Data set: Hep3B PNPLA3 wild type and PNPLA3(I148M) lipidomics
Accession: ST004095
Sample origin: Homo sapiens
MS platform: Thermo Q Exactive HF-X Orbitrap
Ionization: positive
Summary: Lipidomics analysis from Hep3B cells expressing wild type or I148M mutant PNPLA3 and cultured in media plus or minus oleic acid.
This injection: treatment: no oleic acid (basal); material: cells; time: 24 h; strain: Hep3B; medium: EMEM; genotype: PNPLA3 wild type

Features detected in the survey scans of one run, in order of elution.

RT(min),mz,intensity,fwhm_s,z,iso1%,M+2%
10.70,715.509,2.8e6,6,-,-,-
10.70,818.590,2.0e6,5,-,-,-
10.70,365.304,1.7e6,6,-,-,-
10.70,558.485,1.3e6,5,-,-,-
10.70,793.543,9.2e5,10,-,-,-
10.70,1635.115,9.1e5,4,-,-,-
10.72,665.655,6.3e6,12,1,44,-
10.72,667.613,5.3e6,11,-,-,-
10.72,844.526,5.0e6,7,1,40,-
10.72,799.918,4.0e6,8,-,-,-
10.72,776.580,3.5e6,6,1,36,-
10.72,820.586,3.3e6,9,-,-,-
10.72,850.603,2.6e6,6,-,-,-
10.72,1562.114,2.3e6,4,1,91,-
10.72,1536.099,2.1e6,5,1,78,-
10.72,201.644,1.5e6,10,-,-,-
10.72,1587.115,1.2e6,9,-,-,-
10.72,201.889,1.1e6,10,-,-,-
10.72,201.894,1.1e6,9,-,-,-
10.72,688.491,1.0e6,3,-,-,-
10.73,813.304,4.3e6,9,-,-,-
10.73,1588.129,3.1e6,5,1,58,37
10.73,814.320,2.5e6,7,-,-,-
10.73,800.907,2.2e6,6,-,-,-
10.73,1409.105,2.1e6,9,1,105,-
10.73,806.989,1.5e6,3,-,-,-
10.75,1638.147,2.0e6,9,1,102,55
10.75,201.638,1.6e6,10,-,-,-
10.79,858.598,5.0e6,10,1,53,-
10.79,704.522,1.6e6,10,-,-,-
10.79,811.584,8.2e5,6,-,-,-
10.81,737.639,5.8e6,9,-,-,-
10.81,760.628,4.1e6,8,1,43,-
10.81,798.528,3.8e6,8,1,35,-
10.81,1424.064,2.4e6,4,-,-,-
10.81,706.423,2.3e6,8,-,-,-
10.81,706.675,2.0e6,6,-,-,-
10.81,1444.178,1.6e6,6,-,-,-
10.81,1436.063,1.3e6,8,-,-,-
10.81,739.688,1.1e6,5,-,-,-
10.82,1462.084,2.6e6,9,1,82,-
10.82,1434.047,9.2e5,6,-,-,-
10.84,712.057,5.9e6,8,-,-,-
10.84,701.081,5.8e6,9,-,-,-
10.84,744.495,5.4e6,11,1,68,-
10.84,713.073,2.6e6,7,-,-,-
10.84,702.072,2.5e6,7,-,-,-
10.84,712.545,2.3e6,7,-,-,-
10.84,706.890,2.0e6,5,1,54,-
10.84,1486.081,1.7e6,9,1,82,-
10.84,790.575,1.0e6,5,-,-,-
10.85,1538.114,5.9e6,13,1,95,-
10.85,1489.102,3.4e6,12,-,-,-
10.85,722.553,3.2e6,9,-,-,-
10.85,706.202,2.2e6,9,-,-,-
10.87,854.565,3.6e6,12,1,48,-
10.88,770.737,2.0e6,4,-,-,-
10.88,758.381,1.9e6,6,-,-,-
10.88,214.421,1.7e6,6,-,-,-
10.88,658.508,1.3e6,9,-,-,-
10.90,1570.083,4.4e6,7,1,70,71
10.90,1597.105,1.7e6,5,-,-,-
10.90,703.627,1.2e6,5,-,-,-
10.91,786.500,5.1e6,8,1,58,-
10.91,520.509,3.8e6,5,1,53,-
10.91,714.505,3.7e6,4,-,-,-
10.91,601.519,3.6e6,4,1,34,-
10.91,878.574,3.5e6,4,-,-,-
10.91,1546.084,1.5e6,8,1,130,-
10.92,1554.052,5.9e6,6,1,106,48
10.92,820.586,4.8e6,11,1,51,-
10.92,824.543,1.6e6,7,-,-,-
10.94,627.533,2.0e6,10,-,-,-
10.94,1519.050,1.2e6,6,-,-,-
10.96,904.589,2.1e6,12,-,-,-
10.96,770.507,1.9e6,11,-,-,-
10.97,726.788,5.5e6,6,-,-,-
10.97,1441.094,2.5e6,12,-,-,-
10.97,727.781,2.4e6,18,-,-,-
10.98,738.387,6.1e6,6,-,-,-
10.98,664.492,3.4e6,7,-,-,-
11.00,1486.078,2.6e6,7,-,-,-
11.00,1476.091,1.5e6,6,-,-,-
11.01,1581.072,2.4e6,4,-,-,-
11.01,1580.065,1.6e6,6,-,-,-
11.03,1643.110,3.0e6,6,1,135,65
11.03,1549.099,2.0e6,8,-,-,-
11.04,732.652,6.5e6,19,-,-,-
11.04,650.522,3.4e6,10,-,-,-
11.04,882.612,2.8e6,8,-,-,-
11.06,911.565,6.5e6,6,1,55,-
11.06,796.584,4.6e6,14,-,-,-
11.06,1572.099,4.3e6,9,1,103,67
11.07,214.417,4.9e6,12,-,-,-
11.07,884.615,4.4e6,12,1,53,-
11.07,678.543,3.3e6,10,1,40,-
11.07,1488.096,3.2e6,17,-,-,-
11.07,1134.826,1.9e6,10,-,-,-
11.07,302.788,1.8e6,7,-,-,-
11.07,722.508,1.7e6,5,-,-,-
11.07,1571.102,1.5e6,10,-,-,-
11.09,302.792,1.7e6,34,-,-,-
11.10,776.206,6.2e6,7,-,-,-
11.10,789.012,5.8e6,4,1,56,-
11.10,777.196,2.9e6,7,-,-,-
11.10,786.528,2.3e6,17,-,-,-
11.10,739.399,2.1e6,9,-,-,-
11.10,1515.005,1.8e6,8,-,-,-
11.12,778.537,2.9e6,10,-,-,-
11.12,748.526,1.7e6,4,-,-,-
11.14,214.414,3.1e6,18,-,-,-
11.14,1526.106,2.9e6,13,-,-,-
11.14,1536.097,2.1e6,9,1,92,-
11.14,783.463,2.0e6,8,-,-,-
11.16,820.523,2.1e6,8,-,-,-
11.17,881.594,3.8e6,10,-,-,-
11.17,732.716,1.6e6,8,-,-,-
11.17,339.289,1.5e6,7,-,-,-
11.19,732.454,4.7e6,12,-,-,-
11.19,863.562,3.2e6,9,1,63,-
11.20,1590.147,5.7e6,11,1,104,-
11.20,1448.067,3.2e6,13,1,86,-
11.20,732.675,2.7e6,10,-,-,-
11.20,782.703,2.4e6,9,-,-,-
11.20,732.411,2.4e6,4,-,-,-
11.20,812.596,2.2e6,14,-,-,-
11.20,1476.089,1.7e6,6,-,-,-
11.20,862.558,1.3e6,4,-,-,-
11.22,880.589,5.9e6,11,-,-,-
11.22,1568.082,4.5e6,5,1,100,-
11.22,1618.102,3.4e6,4,1,86,58
11.22,576.507,1.8e6,9,-,-,-
11.22,614.483,1.3e6,6,-,-,-
11.23,1430.019,3.4e6,8,1,80,-
11.23,792.589,2.3e6,10,-,-,-
11.23,858.527,1.4e6,3,-,-,-
11.25,830.567,2.7e6,11,-,-,-
11.25,526.431,1.1e6,10,-,-,-
11.26,842.568,5.7e6,6,1,45,-
11.28,1456.036,6.4e6,6,1,95,30
11.29,506.493,2.2e6,6,-,-,-
11.30,575.503,5.7e6,10,-,-,-
11.30,1502.034,2.2e6,6,1,128,-
11.30,524.503,2.1e6,8,-,-,-
11.30,734.666,2.0e6,5,-,-,-
11.32,214.418,4.3e6,14,-,-,-
11.33,1493.123,2.3e6,25,-,-,-
11.33,1574.112,2.3e6,9,1,60,-
11.33,302.786,1.0e6,6,-,-,-
11.35,1602.074,2.0e6,6,1,123,86
11.36,788.516,2.7e6,10,-,-,-
11.36,860.615,2.5e6,17,-,-,-
11.38,762.580,4.4e6,15,-,-,-
11.38,1619.110,3.4e6,4,-,-,-
11.38,341.305,1.8e6,8,-,-,-
11.39,1775.127,2.4e6,4,-,-,-
11.39,758.966,1.9e6,7,-,-,-
11.39,540.446,8.3e5,10,-,-,-
11.41,1791.145,5.9e6,5,1,118,68
11.41,909.545,4.0e6,8,-,-,-
11.41,778.537,2.9e6,10,1,33,-
11.42,764.710,5.3e6,15,-,-,-
11.42,758.672,4.8e6,14,-,-,-
11.42,759.653,4.7e6,14,-,-,-
11.42,772.777,2.2e6,7,-,-,-
11.42,789.520,2.0e6,9,-,-,-
11.42,760.372,1.9e6,7,-,-,-
11.42,861.619,1.5e6,22,-,-,-
11.43,850.558,2.2e6,12,-,-,-
11.43,758.945,2.0e6,13,-,-,-
11.45,1543.149,6.8e6,16,1,52,27
11.45,749.532,6.6e6,11,1,58,-
11.45,1550.112,4.5e6,11,1,85,50
11.45,758.417,2.1e6,7,-,-,-
11.45,1672.144,1.9e6,7,-,-,-
11.45,758.742,1.9e6,8,-,-,-
11.45,302.789,1.1e6,37,-,-,-
11.46,752.501,5.6e6,15,-,-,-
11.46,758.696,3.1e6,10,-,-,-
11.46,765.727,2.6e6,16,-,-,-
11.46,753.491,2.3e6,16,-,-,-
11.46,802.605,1.9e6,11,-,-,-
11.46,732.494,1.4e6,11,-,-,-
11.46,800.542,1.4e6,9,-,-,-
11.46,600.467,1.1e6,23,-,-,-
11.46,754.479,8.4e5,9,-,-,-
11.46,706.502,8.3e5,14,-,-,-
11.48,214.414,3.1e6,18,-,-,-
11.48,758.464,2.9e6,11,-,-,-
11.48,913.580,2.9e6,7,1,60,-
11.48,651.534,2.6e6,8,1,55,-
11.48,758.173,1.6e6,14,-,-,-
11.48,851.561,1.4e6,11,-,-,-
11.48,1421.013,1.3e6,9,-,-,-
11.48,556.441,1.1e6,11,-,-,-
11.49,771.513,1.4e6,10,-,-,-
11.49,1558.089,1.1e6,7,-,-,-
11.49,731.540,1.0e6,16,-,-,-
11.49,792.062,7.4e5,10,-,-,-
11.51,784.516,2.0e6,10,-,-,-
11.51,628.508,7.1e5,6,-,-,-
11.52,784.501,1.8e6,12,-,-,-
11.52,1448.064,1.5e6,10,1,85,-
11.52,736.582,1.3e6,6,-,-,-
11.52,1522.088,1.3e6,8,1,81,-
11.52,776.210,7.4e5,6,-,-,-
11.54,1474.084,6.6e6,8,1,87,47
11.54,1432.036,3.2e6,5,1,83,-
11.54,738.505,2.9e6,9,1,66,-
11.54,796.524,1.8e6,19,-,-,-
11.54,710.948,1.1e6,4,-,-,-
11.54,722.160,8.8e5,4,-,-,-
11.55,282.279,1.4e6,10,-,-,-
11.55,538.519,1.2e6,12,-,-,-
11.57,723.510,4.4e6,11,1,57,-
11.57,1458.051,2.5e6,7,1,67,43
11.57,214.417,2.0e6,16,-,-,-
11.57,803.610,8.2e5,13,-,-,-
11.58,1528.048,2.8e6,5,1,99,56
11.58,863.561,1.6e6,5,-,-,-
11.58,797.529,1.2e6,14,-,-,-
11.60,1501.102,3.8e6,12,1,65,-
11.60,880.589,3.1e6,8,1,48,-
11.60,758.465,1.5e6,8,-,-,-
11.60,523.472,1.4e6,6,-,-,-
11.60,636.496,1.1e6,12,-,-,-
11.60,496.420,8.9e5,12,-,-,-
11.61,1570.101,2.4e6,9,1,104,45
11.61,672.523,7.4e5,9,-,-,-
11.62,821.587,4.7e6,11,-,-,-
11.62,834.527,4.5e6,9,1,57,-
11.62,1624.078,4.4e6,6,1,84,60
11.62,1574.065,2.0e6,6,1,73,39
11.62,644.493,9.6e5,15,-,-,-
11.64,1554.072,5.7e6,7,1,92,48
11.64,765.525,2.1e6,8,-,-,-
11.64,1579.074,1.2e6,9,-,-,-
11.64,850.492,9.9e5,8,-,-,-
11.64,864.570,8.0e5,11,-,-,-
11.64,1522.084,6.0e5,6,-,-,-
11.65,846.599,2.8e6,11,1,55,-
11.65,1484.066,2.8e6,8,1,57,36
11.65,1545.087,1.4e6,11,-,-,-
11.65,564.535,1.3e6,9,-,-,-
11.65,1462.082,1.0e6,4,-,-,-
11.65,743.581,8.1e5,9,-,-,-
11.65,819.356,8.0e5,7,-,-,-
11.65,805.813,7.2e5,8,-,-,-
11.67,482.405,1.0e6,13,-,-,-
11.67,736.658,7.8e5,7,-,-,-
11.67,705.524,7.8e5,9,-,-,-
11.68,728.522,3.5e6,8,1,66,-
11.68,1650.093,2.0e6,7,1,92,-
11.68,1580.083,1.6e6,9,1,92,-
11.68,1478.113,1.4e6,23,1,132,-
11.70,653.549,3.8e6,10,1,56,-
11.70,860.540,2.1e6,8,-,-,-
11.70,666.658,1.0e6,11,-,-,-
11.70,702.651,9.9e5,14,-,-,-
11.70,668.617,8.9e5,15,-,-,-
11.70,684.611,6.7e5,9,-,-,-
11.70,1532.089,6.5e5,6,-,-,-
11.71,714.933,9.8e5,7,-,-,-
11.71,1453.105,6.8e5,4,-,-,-
11.71,848.606,6.0e5,6,-,-,-
11.73,804.552,3.5e6,11,-,-,-
11.73,799.549,2.3e6,4,1,56,-
11.73,1597.123,1.1e6,18,-,-,-
11.73,726.239,1.1e6,8,-,-,-
11.74,1473.158,3.0e6,9,1,70,38
11.74,1485.158,2.0e6,8,1,98,48
11.74,1565.145,1.2e6,11,-,-,-
11.74,556.441,8.4e5,7,-,-,-
11.76,1511.176,4.2e6,9,1,69,41
11.76,774.543,3.9e6,10,1,64,-
11.76,892.589,1.7e6,5,1,54,-
11.76,615.534,1.7e6,8,1,61,-
11.76,797.650,1.2e6,12,-,-,-
11.76,302.795,1.0e6,9,-,-,-
11.77,759.694,4.1e6,13,-,-,-
11.77,805.556,2.2e6,10,-,-,-
11.77,760.710,1.9e6,12,-,-,-
11.77,1591.160,1.5e6,10,-,-,-
11.77,1544.153,1.2e6,10,-,-,-
11.77,690.541,1.1e6,11,-,-,-
11.78,1506.221,6.3e6,8,1,83,46
11.78,791.570,2.2e6,11,-,-,-
11.78,753.232,1.1e6,11,2,126,-
11.78,1558.100,1.0e6,12,-,-,-
11.80,826.558,3.2e6,15,1,53,-
11.80,313.273,1.9e6,8,-,-,-
11.80,753.991,1.5e6,6,-,-,-
11.80,1541.135,1.1e6,10,-,-,-
11.81,1504.131,2.4e6,13,-,-,-
11.81,1561.185,1.9e6,10,1,96,93
11.81,1596.118,1.4e6,17,-,-,-
11.81,1466.111,1.1e6,9,-,-,-
11.81,1506.131,8.9e5,8,-,-,-
11.81,1598.123,7.7e5,7,-,-,-
11.83,1499.174,5.6e6,10,1,93,51
11.83,751.599,1.7e6,11,-,-,-
11.83,886.630,1.2e6,10,-,-,-
11.83,1533.159,1.1e6,8,-,-,-
11.83,837.610,1.0e6,10,-,-,-
11.83,1622.133,9.8e5,8,1,135,-
11.83,1584.122,9.0e5,8,-,-,-
11.83,1529.130,8.1e5,8,-,-,-
11.84,1568.161,4.1e6,10,1,85,48
11.84,791.045,3.4e6,12,-,-,-
11.84,778.201,3.3e6,13,-,-,-
11.84,752.570,2.5e6,13,-,-,-
11.84,779.190,1.8e6,13,-,-,-
11.84,792.585,1.6e6,9,-,-,-
11.84,792.062,1.4e6,15,-,-,-
11.84,828.623,1.2e6,18,-,-,-
11.84,741.632,1.2e6,14,-,-,-
11.84,784.999,1.0e6,7,-,-,-
11.84,801.906,9.9e5,10,-,-,-
11.84,815.344,8.9e5,10,-,-,-
11.84,848.618,8.3e5,13,-,-,-
11.86,1530.147,5.7e6,10,1,101,59
11.86,1505.132,2.1e6,16,-,-,-
11.86,823.544,1.0e6,9,-,-,-
11.87,788.595,2.5e6,15,-,-,-
11.87,1592.162,2.4e6,10,1,97,64
11.87,1052.708,2.4e6,7,1,76,-
11.87,1573.123,1.2e6,10,-,-,-
11.89,830.566,3.8e6,23,1,61,-
11.89,1492.129,3.3e6,8,1,105,52
11.89,1554.146,2.1e6,11,1,82,-
11.90,784.650,3.4e6,16,-,-,-
11.90,740.642,2.6e6,11,-,-,-
11.90,570.547,2.2e6,5,-,-,-
11.90,777.563,2.0e6,13,-,-,-
11.90,822.539,1.8e6,12,-,-,-
11.90,214.411,1.4e6,20,-,-,-
11.90,821.608,1.3e6,5,-,-,-
11.90,367.320,1.1e6,14,-,-,-
11.90,340.292,1.1e6,10,-,-,-
11.91,794.593,3.3e6,12,1,58,-
11.93,818.605,1.9e6,9,1,45,-
11.93,803.893,7.1e5,10,-,-,-
11.94,339.289,4.1e6,12,-,-,-
11.94,341.305,3.9e6,14,1,32,-
11.94,1521.151,1.5e6,16,-,-,-
11.94,852.572,1.2e6,16,-,-,-
11.94,746.938,7.4e5,10,-,-,-
11.96,1550.115,3.9e6,10,1,94,-
11.96,820.607,2.4e6,6,-,-,-
11.96,1488.098,2.0e6,6,1,93,61
11.96,1496.146,1.6e6,9,-,-,-
11.96,1524.100,1.4e6,11,1,75,-
11.96,1538.109,1.4e6,17,-,-,-
11.96,710.559,1.3e6,7,-,-,-
11.96,743.603,1.0e6,18,-,-,-
11.96,811.649,9.2e5,17,-,-,-
11.96,651.535,7.6e5,10,-,-,-
11.96,765.523,7.2e5,5,-,-,-
11.97,1528.122,1.1e6,14,-,-,-
11.97,688.521,9.9e5,13,-,-,-
11.99,601.518,4.4e6,10,-,-,-
11.99,1508.067,3.0e6,6,1,87,75
11.99,1519.145,2.8e6,12,1,82,-
11.99,563.503,2.2e6,11,1,53,-
11.99,1576.128,2.1e6,13,1,89,-
12.00,1532.065,6.5e6,6,1,103,93
12.00,1512.097,4.2e6,9,1,95,79
12.00,813.610,4.1e6,19,-,-,-
12.00,1655.110,3.4e6,3,1,73,50
12.00,788.515,3.2e6,4,-,-,-
12.00,1552.126,2.9e6,13,1,55,-
12.00,911.562,1.5e6,6,-,-,-
12.00,1539.115,1.4e6,10,-,-,-
12.00,913.578,1.4e6,5,-,-,-
12.00,1574.115,1.4e6,13,1,87,-
12.00,1470.053,1.3e6,6,1,91,-
12.00,684.202,1.1e6,16,-,-,-
12.00,1473.067,7.0e5,6,-,-,-
12.02,654.553,1.5e6,5,-,-,-
12.02,760.369,1.4e6,7,-,-,-
12.02,772.781,1.3e6,7,-,-,-
12.02,1558.081,7.6e5,5,-,-,-
12.03,930.606,3.1e6,7,1,68,37
12.03,1496.067,9.2e5,12,-,-,-
12.04,762.563,7.4e5,10,-,-,-
12.06,1540.123,1.4e6,16,1,67,-
12.06,644.493,9.6e5,41,-,-,-
12.07,1498.080,9.4e5,11,1,96,-
12.07,1565.128,8.1e5,12,-,-,-
12.07,829.625,6.9e5,7,-,-,-
12.07,763.566,6.7e5,7,-,-,-
12.07,1562.112,6.5e5,7,-,-,-
12.07,726.503,6.2e5,8,-,-,-
12.07,1476.101,5.4e5,6,-,-,-
12.09,792.590,3.9e6,17,1,52,-
12.09,589.519,2.1e6,8,1,48,-
12.09,790.534,2.0e6,7,1,35,-
12.09,819.570,1.3e6,21,-,-,-
12.09,752.521,6.9e5,7,-,-,-
12.09,659.513,6.4e5,24,-,-,-
